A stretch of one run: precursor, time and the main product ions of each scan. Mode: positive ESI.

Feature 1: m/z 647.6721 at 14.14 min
+++ (> 40 %): m/z 513.1610
++ (10–40 %): m/z 263.0859 / 419.0210 / 463.1414 / 514.1418 / 645.3467
+ (≤ 10 %): m/z 265.0842 / 282.9088 / 285.0102 / 349.0090 / 420.0502 / 436.9591 / 464.1975 / 469.0040 / 491.3658 / 519.9642 / 563.3984 / 612.1781

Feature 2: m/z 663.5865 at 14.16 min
+++ (> 40 %): m/z 551.1809 / 607.3608
++ (10–40 %): m/z 269.0865 / 283.0205 / 335.9959 / 447.0225 / 453.3034 / 481.0119 / 489.1540 / 495.1657 / 496.2188 / 505.0586 / 543.2893 / 549.3193 / 552.1685 / 553.3082 / 608.0663 / 608.3784

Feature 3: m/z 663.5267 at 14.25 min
+++ (> 40 %): m/z 496.0843 / 551.2157 / 607.2922
++ (10–40 %): m/z 290.9280 / 336.0697 / 369.4281 / 409.2278 / 467.2373 / 489.1796 / 517.0222 / 549.2112 / 551.3990 / 552.2028 / 579.2727 / 608.1509 / 627.4282 / 646.4852 / 647.3475

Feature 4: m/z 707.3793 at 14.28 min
+++ (> 40 %): m/z 607.2936 / 663.3431
++ (10–40 %): m/z 283.0767 / 507.1470 / 551.1690 / 626.4766 / 691.2795
+ (≤ 10 %): m/z 283.2406 / 284.1909 / 366.0530 / 433.9593 / 489.2407 / 495.0913 / 533.2384 / 577.2097 / 606.4907 / 689.4598 / 693.2970

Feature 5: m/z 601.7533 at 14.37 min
+++ (> 40 %): m/z 324.3344 / 415.0507 / 473.0531 / 546.9639 / 547.3595 / 565.4006
++ (10–40 %): m/z 343.0531 / 415.9912 / 416.9907 / 420.0217 / 454.0542 / 472.0217 / 507.3947 / 539.3341 / 540.6182 / 546.2528 / 582.8619 / 583.3797

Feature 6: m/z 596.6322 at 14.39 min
+++ (> 40 %): m/z 475.0678 / 578.9545 / 579.2961
++ (10–40 %): m/z 176.9596 / 187.0844 / 229.9279 / 285.2094 / 308.8810 / 322.8034 / 340.8346 / 342.9282 / 346.9283 / 384.0889 / 396.9281 / 476.3394 / 491.2091 / 517.1355 / 549.1492

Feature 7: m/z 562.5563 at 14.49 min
+++ (> 40 %): m/z 475.0897 / 517.1733
++ (10–40 %): m/z 418.9725 / 475.2343 / 476.0515 / 516.4579 / 517.5366 / 517.9470
+ (≤ 10 %): m/z 269.2719 / 309.0220 / 334.0842 / 420.0777 / 461.1053 / 475.7376 / 476.2185 / 515.0842 / 518.1827 / 542.2885

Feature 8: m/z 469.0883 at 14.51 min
+++ (> 40 %): m/z 283.0319
++ (10–40 %): m/z 146.9590 / 156.1157 / 176.8045 / 215.0216 / 310.9280 / 382.1137 / 424.3435 / 435.0527 / 438.7716 / 450.9789 / 452.7724 / 453.2472
+ (≤ 10 %): m/z 254.9887 / 288.0833 / 313.0851 / 386.7078 / 450.3656

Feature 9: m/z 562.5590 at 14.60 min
+++ (> 40 %): m/z 296.0513 / 393.0054 / 422.1470 / 474.9825 / 475.2614 / 516.8766 / 517.3730
++ (10–40 %): m/z 209.0233 / 260.1156 / 379.2404 / 389.1475 / 435.0531 / 436.1154 / 476.0781 / 477.2716 / 494.7716 / 528.0844 / 533.0842

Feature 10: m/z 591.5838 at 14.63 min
+++ (> 40 %): m/z 509.0588 / 574.1781 / 589.2383
++ (10–40 %): m/z 177.1162 / 241.0753 / 255.0214 / 255.8965 / 283.2736 / 284.1778 / 311.1961 / 460.8045 / 479.1777 / 529.1790 / 533.2405 / 533.7721 / 544.1155 / 560.4285 / 573.2674

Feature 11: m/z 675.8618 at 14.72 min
+++ (> 40 %): m/z 388.9501 / 418.9285 / 541.2048 / 657.3951
++ (10–40 %): m/z 360.9870 / 389.9827 / 420.0209 / 437.0865 / 445.2107 / 523.0850 / 524.2101 / 535.3029 / 542.2915 / 563.1283 / 608.2101 / 627.3038
+ (≤ 10 %): m/z 285.0104 / 577.1788

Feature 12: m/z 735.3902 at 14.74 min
+++ (> 40 %): m/z 501.1824 / 502.1879 / 519.2600 / 653.2674 / 654.2333
++ (10–40 %): m/z 385.1588 / 386.1797 / 503.1952 / 518.0220 / 520.0526 / 520.2952 / 521.2081 / 653.6166 / 653.9232 / 654.4523 / 655.2556 / 697.2718 / 732.5549

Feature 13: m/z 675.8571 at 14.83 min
+++ (> 40 %): m/z 419.0136 / 541.1536
++ (10–40 %): m/z 336.0876 / 347.0532 / 388.9524 / 389.9902 / 415.0215 / 420.0371 / 449.9946 / 502.2664 / 541.2595 / 542.2256 / 543.2411 / 563.2131 / 617.4282 / 655.4225 / 656.3865 / 657.2596

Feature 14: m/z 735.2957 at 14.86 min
+++ (> 40 %): m/z 653.3540 / 654.4016
++ (10–40 %): m/z 653.5982 / 655.2860
+ (≤ 10 %): m/z 363.1155 / 384.9665 / 435.0725 / 501.1703 / 502.1695 / 517.9800 / 520.1864 / 533.0557 / 533.2679 / 534.0477 / 652.6721 / 655.4377 / 717.5734 / 729.1894

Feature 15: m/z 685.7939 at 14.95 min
+++ (> 40 %): m/z 312.8353 / 384.8343 / 406.0221 / 410.9907 / 431.0536 / 503.0526 / 513.2402 / 543.1331 / 583.3712 / 640.3648 / 653.3962 / 655.5220 / 668.1160 / 669.4283 / 683.3075
++ (10–40 %): m/z 558.1772 / 668.5028 / 683.6509

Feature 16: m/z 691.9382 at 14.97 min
+++ (> 40 %): m/z 211.1152 / 310.1335 / 467.1156 / 497.1469 / 577.1157 / 578.4908 / 647.8041 / 673.4280 / 689.4834
++ (10–40 %): m/z 447.0843 / 464.1156 / 474.2090 / 477.0550 / 560.2402 / 563.2902 / 569.5220 / 664.4265 / 672.3098

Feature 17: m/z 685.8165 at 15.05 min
+++ (> 40 %): m/z 325.2094 / 383.1964 / 496.8654 / 498.7007 / 577.1780 / 640.2526 / 655.4280 / 665.4747 / 668.3389 / 670.4924 / 677.3654 / 680.5531 / 683.3914
++ (10–40 %): m/z 544.0524 / 572.0841 / 653.1784 / 656.2714 / 659.3383

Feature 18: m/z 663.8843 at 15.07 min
+++ (> 40 %): m/z 551.2286 / 607.3118
++ (10–40 %): m/z 495.1761 / 496.1466 / 552.2136 / 608.2803
+ (≤ 10 %): m/z 607.5170

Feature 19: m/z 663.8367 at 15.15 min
+++ (> 40 %): m/z 551.2323 / 607.3182
++ (10–40 %): m/z 495.1631 / 496.1464 / 552.2230 / 608.2987

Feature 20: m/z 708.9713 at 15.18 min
+++ (> 40 %): m/z 663.4127
++ (10–40 %): m/z 607.3612 / 608.3427 / 663.7162 / 664.3616
+ (≤ 10 %): m/z 551.3601 / 552.2894

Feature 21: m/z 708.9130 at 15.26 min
+++ (> 40 %): m/z 663.3868 / 664.3580
++ (10–40 %): m/z 607.3002 / 608.3087
+ (≤ 10 %): m/z 551.2859 / 552.1859 / 641.4417 / 663.8556

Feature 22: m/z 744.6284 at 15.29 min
+++ (> 40 %): m/z 663.3581 / 664.3858
++ (10–40 %): m/z 607.2649 / 608.2656
+ (≤ 10 %): m/z 562.3038 / 585.4902 / 603.5532 / 665.4196 / 675.3148 / 676.2449 / 676.4648 / 692.4280 / 727.4605

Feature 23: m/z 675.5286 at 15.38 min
+++ (> 40 %): m/z 655.4981 / 656.3972
++ (10–40 %): m/z 283.1047 / 317.1184 / 335.9711 / 354.1797 / 368.8866 / 393.1506 / 418.7728 / 481.1739 / 495.3966 / 506.3033 / 509.0840 / 561.2092 / 615.4598 / 616.5240 / 657.5178
+ (≤ 10 %): m/z 638.5845

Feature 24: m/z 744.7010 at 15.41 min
+++ (> 40 %): m/z 663.3740
++ (10–40 %): m/z 607.3182 / 664.3325
+ (≤ 10 %): m/z 333.0539 / 473.1480 / 486.0528 / 582.2089 / 584.3663 / 608.1296 / 619.3031 / 620.2416 / 662.9296 / 664.5900 / 670.1573 / 675.1793 / 682.3030 / 714.4285 / 725.4201

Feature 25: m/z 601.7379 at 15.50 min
+++ (> 40 %): m/z 349.0053
++ (10–40 %): m/z 283.1034 / 349.9127 / 371.0583 / 371.9610 / 389.1155 / 415.0415 / 459.1280 / 533.3031 / 583.4187 / 585.9343 / 599.4669
+ (≤ 10 %): m/z 301.7432 / 321.1780 / 460.0385 / 515.3347 / 530.1784 / 542.7090

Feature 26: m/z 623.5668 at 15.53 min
+++ (> 40 %): m/z 277.0233 / 519.3554 / 547.3821 / 621.4153
++ (10–40 %): m/z 339.0540 / 341.2307 / 346.9595 / 353.0845 / 366.9645 / 463.2390 / 529.2734 / 540.3656 / 554.3342 / 604.1537
+ (≤ 10 %): m/z 302.9591 / 546.2117 / 578.6067 / 607.6779

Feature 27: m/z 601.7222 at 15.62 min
+++ (> 40 %): m/z 348.9940 / 414.9657 / 459.0155 / 581.8052 / 585.3131
++ (10–40 %): m/z 299.1157 / 338.1468 / 371.0199 / 373.0533 / 415.0994 / 416.1246 / 543.4493 / 544.5222 / 554.2095 / 561.2425 / 584.3491 / 599.2725 / 599.7829

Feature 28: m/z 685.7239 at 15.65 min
+++ (> 40 %): m/z 214.0107 / 404.9905 / 428.7242 / 441.0562 / 458.5535 / 547.2441 / 562.9639 / 571.3981 / 604.3346 / 617.3397 / 640.3572 / 641.2963 / 667.2531 / 668.3214 / 683.5141
++ (10–40 %): m/z 455.2409 / 515.2971 / 598.3621

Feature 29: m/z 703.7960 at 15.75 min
+++ (> 40 %): m/z 388.9212 / 563.3571 / 569.3965 / 598.3055
++ (10–40 %): m/z 310.8656 / 319.0220 / 363.8705 / 389.9875 / 418.8395 / 529.1809 / 529.3712 / 533.1779 / 563.6310 / 643.3970 / 685.4978 / 686.5372 / 687.3659 / 701.4595

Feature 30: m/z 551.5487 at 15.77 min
+++ (> 40 %): m/z 238.9913 / 298.2457 / 463.1369 / 532.3877 / 549.2312
++ (10–40 %): m/z 254.0528 / 297.2717 / 301.0219 / 319.1154 / 363.1784 / 384.1153 / 424.8966 / 434.1470 / 462.2090 / 464.2711 / 492.5218 / 520.2405 / 533.3315

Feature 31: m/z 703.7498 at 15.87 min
+++ (> 40 %): m/z 563.3837 / 701.4212
++ (10–40 %): m/z 306.9915 / 355.7418 / 358.8972 / 385.0706 / 450.0847 / 502.9841 / 529.1472 / 530.0847 / 562.0538 / 563.7255 / 573.3979 / 601.3976 / 607.5217 / 633.3672 / 657.3475 / 673.4282

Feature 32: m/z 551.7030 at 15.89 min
+++ (> 40 %): m/z 220.2093 / 229.9593 / 261.1160 / 285.1784 / 298.0548 / 341.0533 / 342.1468 / 391.8967 / 422.1784 / 432.8657 / 457.7408 / 465.0505 / 470.6779 / 482.0216 / 489.3979
++ (10–40 %): m/z 226.0533 / 313.0980 / 392.2181

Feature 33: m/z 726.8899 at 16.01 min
+++ (> 40 %): m/z 681.4185
++ (10–40 %): m/z 561.2609 / 682.3287
+ (≤ 10 %): m/z 411.1005 / 413.1667 / 543.2767 / 545.2791 / 547.2500 / 663.4106 / 681.6339 / 720.4506

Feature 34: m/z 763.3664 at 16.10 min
+++ (> 40 %): m/z 681.4086 / 682.4230
++ (10–40 %): m/z 681.9473 / 683.3281
+ (≤ 10 %): m/z 529.3032 / 544.3038 / 547.2459 / 558.4480 / 561.2496 / 562.2456 / 663.4949

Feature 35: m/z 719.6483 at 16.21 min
+++ (> 40 %): m/z 368.1468 / 464.3035 / 506.7719 / 577.3986 / 579.3030 / 591.3040 / 599.3037 / 639.1615 / 652.5527 / 655.1152 / 657.7176 / 672.3351 / 673.3342 / 717.3969
++ (10–40 %): m/z 400.2090 / 504.1469 / 674.6481 / 700.7146

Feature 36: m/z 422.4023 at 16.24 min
+++ (> 40 %): m/z 336.1619
++ (10–40 %): m/z 134.0521 / 148.0420 / 296.1584 / 322.2081 / 337.0991
+ (≤ 10 %): m/z 117.9595 / 162.0273 / 177.8659 / 194.8636 / 211.0219 / 323.1014 / 337.1819 / 338.1077 / 351.0452 / 352.0260 / 364.2405 / 366.2095

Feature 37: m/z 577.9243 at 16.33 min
+++ (> 40 %): m/z 559.1290 / 575.3656
++ (10–40 %): m/z 282.9907 / 286.9282 / 340.6785 / 393.0535 / 404.9835 / 414.0535 / 416.0856 / 443.1468 / 447.1405 / 451.2403 / 461.1158 / 531.2535 / 539.2726 / 558.2670 / 560.2444 / 576.3793

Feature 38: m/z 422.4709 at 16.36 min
+++ (> 40 %): m/z 336.0818
++ (10–40 %): m/z 322.0378 / 337.1253 / 350.0435
+ (≤ 10 %): m/z 133.9970 / 147.9341 / 176.0840 / 308.0217 / 322.9847 / 338.9218 / 350.2304 / 351.0623 / 377.0845 / 377.8345 / 378.1843 / 379.1152 / 380.9906 / 403.1160

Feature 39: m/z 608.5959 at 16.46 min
+++ (> 40 %): m/z 227.0000
++ (10–40 %): m/z 228.0229 / 257.1783 / 258.8658 / 268.9281 / 334.3347 / 339.1155 / 437.9608 / 442.9247 / 443.8843 / 474.4279 / 527.1816 / 534.0238 / 547.4594 / 551.2690 / 588.7097 / 589.3351 / 606.3635

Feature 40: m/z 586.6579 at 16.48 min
+++ (> 40 %): m/z 474.1685 / 530.2628
++ (10–40 %): m/z 475.1635 / 531.2721
+ (≤ 10 %): m/z 530.7173

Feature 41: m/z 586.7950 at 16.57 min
+++ (> 40 %): m/z 474.1316 / 530.2642
++ (10–40 %): m/z 475.1802 / 531.2528
+ (≤ 10 %): m/z 328.8655 / 335.0315 / 371.0550 / 476.2010 / 530.7372 / 531.6354 / 532.1234 / 567.1169

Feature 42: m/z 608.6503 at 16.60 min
+++ (> 40 %): m/z 225.9028 / 304.9374 / 336.2093 / 442.9438 / 564.6296 / 591.3976 / 606.3652
++ (10–40 %): m/z 226.8317 / 228.8344 / 298.1468 / 337.2407 / 383.0532 / 400.9905 / 523.8666 / 546.6163 / 565.4114 / 566.2717 / 590.8351

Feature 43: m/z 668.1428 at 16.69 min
+++ (> 40 %): m/z 587.3171
++ (10–40 %): m/z 358.0845 / 472.0492 / 511.2092 / 586.3450 / 587.5697 / 588.2338 / 650.3345 / 651.4592 / 665.4728
+ (≤ 10 %): m/z 331.0221 / 384.7721 / 469.0843 / 507.1152 / 600.4279 / 620.3035 / 622.3032 / 649.5533

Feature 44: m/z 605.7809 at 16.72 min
+++ (> 40 %): m/z 255.1613 / 297.2534 / 350.8733 / 415.8979 / 436.9590 / 437.2448 / 504.2407 / 537.2722 / 543.0540 / 546.4864 / 551.2172 / 559.2101 / 564.5220 / 585.7934 / 586.9044 / 601.8667 / 602.5528 / 603.1255

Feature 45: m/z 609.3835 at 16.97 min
+++ (> 40 %): m/z 226.8851 / 442.8594 / 551.0941
++ (10–40 %): m/z 215.8969 / 227.9900 / 228.8047 / 239.0183 / 270.0530 / 367.0225 / 478.9803 / 502.0844 / 525.8654 / 527.9911 / 537.2719 / 547.1469 / 565.3032 / 589.1368 / 591.1157

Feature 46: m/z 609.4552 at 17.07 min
+++ (> 40 %): m/z 226.8541 / 442.9611
++ (10–40 %): m/z 194.8968 / 229.0491 / 231.0216 / 363.1781 / 415.0840 / 423.8045 / 481.9592 / 504.9286 / 507.9931 / 551.4196 / 566.6158
+ (≤ 10 %): m/z 509.9323 / 527.1152 / 547.4592 / 590.2717 / 605.8652

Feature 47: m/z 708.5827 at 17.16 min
+++ (> 40 %): m/z 607.3409 / 663.3742 / 664.3991
++ (10–40 %): m/z 607.0294 / 608.2954
+ (≤ 10 %): m/z 315.0529 / 348.8346 / 377.2519 / 525.1782 / 551.2810 / 552.1769 / 565.4911 / 615.3655 / 624.3749 / 628.4909 / 662.0862 / 691.1467 / 691.4002

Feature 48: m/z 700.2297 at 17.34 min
+++ (> 40 %): m/z 680.6226 / 682.6239
++ (10–40 %): m/z 662.5536 / 664.5696 / 681.6149 / 683.5388
+ (≤ 10 %): m/z 280.2300 / 401.1580 / 424.1827 / 472.2164 / 602.3970 / 616.1157 / 644.5961 / 646.5267 / 647.5849 / 663.4930 / 665.6409 / 681.0928

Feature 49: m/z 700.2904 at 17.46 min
+++ (> 40 %): m/z 680.6575 / 682.6397
++ (10–40 %): m/z 662.6070 / 664.5769 / 681.6089 / 683.6189
+ (≤ 10 %): m/z 282.1684 / 400.1880 / 429.1375 / 442.1698 / 551.0844 / 634.6027 / 653.1075 / 663.5904 / 665.5556 / 665.8434 / 682.0155

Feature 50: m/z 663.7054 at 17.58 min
+++ (> 40 %): m/z 496.1172 / 551.2281 / 552.2550 / 607.3112
++ (10–40 %): m/z 314.8973 / 336.0779 / 449.1189 / 495.0404 / 549.2829 / 606.9337 / 607.4874 / 608.1656 / 608.3848
+ (≤ 10 %): m/z 353.9594 / 495.2402 / 552.5707 / 563.1161 / 643.6783

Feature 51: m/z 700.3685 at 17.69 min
+++ (> 40 %): m/z 680.6172 / 682.6287 / 683.5844
++ (10–40 %): m/z 664.6119 / 681.5959
+ (≤ 10 %): m/z 282.1953 / 299.8968 / 429.0219 / 440.1158 / 644.6712 / 646.5472 / 662.3323 / 662.6025 / 663.6681 / 665.7411 / 681.3084 / 683.0075 / 683.9174

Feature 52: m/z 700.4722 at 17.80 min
+++ (> 40 %): m/z 682.6232
++ (10–40 %): m/z 646.6411 / 664.6535 / 665.6930 / 680.6015 / 681.4980 / 683.6225
+ (≤ 10 %): m/z 269.1157 / 282.0992 / 347.1158 / 407.1162 / 435.0559 / 644.5859 / 647.7016 / 662.5085 / 664.3385 / 681.8075 / 683.9274

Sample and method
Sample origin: Fungi
Instrument: amaZon X
Preparation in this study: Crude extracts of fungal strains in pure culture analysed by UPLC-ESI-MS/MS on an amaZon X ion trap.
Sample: setting: root endosphere isolate; method: UPLC-ESI-MS/MS, amaZon X; material: crude extract of pure fungal culture
Dataset: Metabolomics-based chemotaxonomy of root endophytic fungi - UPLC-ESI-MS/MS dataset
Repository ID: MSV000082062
